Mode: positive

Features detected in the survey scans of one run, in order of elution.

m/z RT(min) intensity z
557.391 14.59 3.6e1 -
638.423 14.59 3.3e1 -
625.444 14.60 1.0e2 -
656.428 14.60 6.4e1 -
381.241 14.60 5.4e1 -
623.400 14.60 3.4e1 -
636.252 14.60 3.3e1 -
545.376 14.60 3.3e1 -
583.419 14.60 1.2e2 -
419.197 14.60 4.9e1 2
816.431 14.60 4.3e1 -
808.514 14.60 4.1e1 -
399.250 14.60 3.7e1 -
824.549 14.61 4.0e1 1
584.416 14.62 8.3e1 -
761.475 14.63 7.5e1 -
419.203 14.63 4.3e1 -
644.458 14.63 3.3e1 -
512.740 14.64 4.6e1 -
657.448 14.64 4.1e1 -
829.506 14.65 4.8e1 -
803.479 14.65 4.2e1 -
293.228 14.65 4.1e1 -
497.312 14.65 8.5e1 -
584.424 14.65 8.4e1 -
501.355 14.65 8.2e1 -
778.432 14.65 5.0e1 -
238.180 14.65 3.9e1 -
990.546 14.65 3.9e1 -
650.415 14.65 3.8e1 -
663.408 14.65 3.6e1 -
826.541 14.66 3.4e1 -
435.282 14.66 3.4e1 -
721.453 14.67 1.3e2 1
738.478 14.67 1.3e2 1
761.457 14.67 7.9e1 -
487.346 14.67 7.5e1 1
923.299 14.67 4.4e1 1
824.539 14.67 3.9e1 -
515.334 14.67 3.3e1 -
627.280 14.68 1.1e2 -
626.276 14.68 7.8e1 -
752.495 14.68 5.5e1 -
389.685 14.68 5.2e1 -
645.417 14.68 4.2e1 -
278.249 14.69 1.3e2 -
703.441 14.69 9.6e1 1
631.392 14.69 4.0e1 -
749.411 14.69 3.8e1 -
326.234 14.69 3.4e1 -
497.307 14.70 8.9e1 -
487.340 14.70 7.1e1 -
310.239 14.71 1.3e2 -
389.181 14.71 1.2e2 -
760.437 14.71 6.5e1 -
581.417 14.71 6.1e1 -
628.286 14.71 4.4e1 -
767.505 14.71 3.4e1 -
390.181 14.71 7.4e1 2
989.540 14.71 6.4e1 -
984.586 14.71 4.4e1 1
643.277 14.72 4.1e1 -
703.290 14.72 4.0e1 -
505.351 14.72 3.5e1 -
822.535 14.73 6.6e1 -
808.511 14.73 5.2e1 -
833.418 14.73 5.0e1 -
475.322 14.73 4.3e1 -
728.449 14.73 3.4e1 -
671.286 14.74 7.2e1 -
739.486 14.74 4.1e1 -
311.242 14.74 3.2e1 -
270.281 14.75 1.0e2 -
760.452 14.75 6.8e1 -
821.504 14.75 3.9e1 -
795.506 14.76 9.9e1 -
138.981 14.76 4.3e1 -
335.259 14.76 4.3e1 -
643.454 14.76 8.2e1 1
686.292 14.76 7.4e1 -
671.278 14.76 7.3e1 -
658.295 14.76 4.3e1 -
293.227 14.76 3.4e1 -
783.479 14.76 3.4e1 -
687.292 14.77 1.2e2 -
819.490 14.77 9.1e1 -
703.298 14.77 6.7e1 -
383.257 14.77 4.7e1 -
673.286 14.77 4.3e1 -
727.464 14.77 4.1e1 -
435.280 14.77 3.8e1 -
515.343 14.77 3.8e1 -
255.231 14.77 3.4e1 -
660.299 14.77 3.4e1 -
657.294 14.78 5.7e1 -
656.293 14.78 5.5e1 -
675.291 14.78 3.9e1 -
685.282 14.79 8.6e1 -
689.284 14.79 4.0e1 -
814.520 14.80 6.5e1 -
328.248 14.80 5.8e1 -
715.205 14.80 4.2e1 -
140.991 14.80 3.3e1 -
659.300 14.81 8.3e1 -
814.531 14.81 6.5e1 -
820.487 14.81 5.7e1 -
602.438 14.81 4.9e1 -
653.289 14.82 5.9e1 -
383.252 14.82 5.1e1 -
381.240 14.82 4.9e1 -
270.279 14.82 1.3e2 1
317.210 14.82 4.9e1 -
391.280 14.82 3.5e1 -
691.294 14.82 3.5e1 -
685.269 14.83 8.8e1 -
965.539 14.83 3.8e1 -
633.410 14.84 1.1e2 -
657.297 14.84 5.9e1 -
828.535 14.84 5.0e1 -
382.243 14.85 4.1e1 -
785.471 14.85 3.4e1 -
653.271 14.86 5.4e1 -
383.258 14.86 4.9e1 -
284.911 14.86 4.4e1 -
638.265 14.87 4.8e1 -
625.279 14.87 3.9e1 -
684.196 14.87 3.3e1 -
703.284 14.87 7.1e1 1
138.981 14.88 5.9e1 -
102.129 14.88 4.8e1 -
641.289 14.88 4.4e1 -
715.210 14.88 4.1e1 -
783.467 14.89 1.4e2 1
243.884 14.89 1.2e2 1
608.274 14.89 3.5e1 -
182.963 14.90 7.0e1 -
140.997 14.90 3.3e1 -
778.495 14.90 3.3e1 -
785.482 14.91 6.5e1 -
608.263 14.91 5.1e1 -
842.547 14.91 3.9e1 -
186.983 14.91 3.5e1 -
748.477 14.92 6.6e1 -
861.476 14.92 5.6e1 1
787.499 14.92 4.7e1 -
349.209 14.92 3.4e1 -
829.521 14.93 1.2e2 1
794.515 14.93 9.0e1 -
830.508 14.93 5.9e1 -
847.512 14.93 4.7e1 -
854.544 14.93 4.6e1 -
651.412 14.93 4.1e1 -
803.498 14.93 8.5e1 1
629.478 14.93 3.8e1 -
773.515 14.94 8.2e1 -
676.187 14.94 4.7e1 -
965.517 14.94 4.0e1 -
673.434 14.95 1.0e2 1
659.241 14.95 9.5e1 -
489.354 14.95 9.3e1 -
513.242 14.96 1.3e2 2
933.560 14.96 1.2e2 1
951.569 14.96 9.6e1 -
753.487 14.96 5.4e1 1
111.520 14.96 5.3e1 -
140.990 14.96 4.6e1 -
989.014 14.96 4.4e1 -
755.507 14.96 4.0e1 -
623.558 14.96 3.7e1 2
647.397 14.96 3.3e1 -
609.268 14.97 1.3e2 1
505.234 14.97 1.1e2 2
691.442 14.97 8.5e1 1
989.578 14.97 7.9e1 -
715.258 14.97 6.8e1 -
737.268 14.97 6.2e1 1
622.528 14.97 4.1e1 -
354.327 14.97 3.8e1 -
718.273 14.97 3.5e1 -
1008.534 14.98 9.5e1 1
683.268 14.98 8.4e1 -
735.263 14.98 5.6e1 -
335.255 14.98 5.4e1 -
906.499 14.98 5.0e1 -
711.285 14.98 4.7e1 -
705.275 14.98 8.8e1 -
684.262 14.98 5.8e1 -
952.575 14.98 4.9e1 -
722.275 14.98 4.8e1 -
1307.524 14.98 4.6e1 -
719.265 14.99 1.2e2 -
1255.522 14.99 1.0e2 1
1275.543 14.99 8.6e1 -
727.277 14.99 7.2e1 -
702.266 14.99 6.3e1 -
753.499 14.99 5.6e1 -
753.273 14.99 4.8e1 -
727.171 14.99 4.0e1 -
545.384 14.99 3.4e1 -
724.269 14.99 3.3e1 -
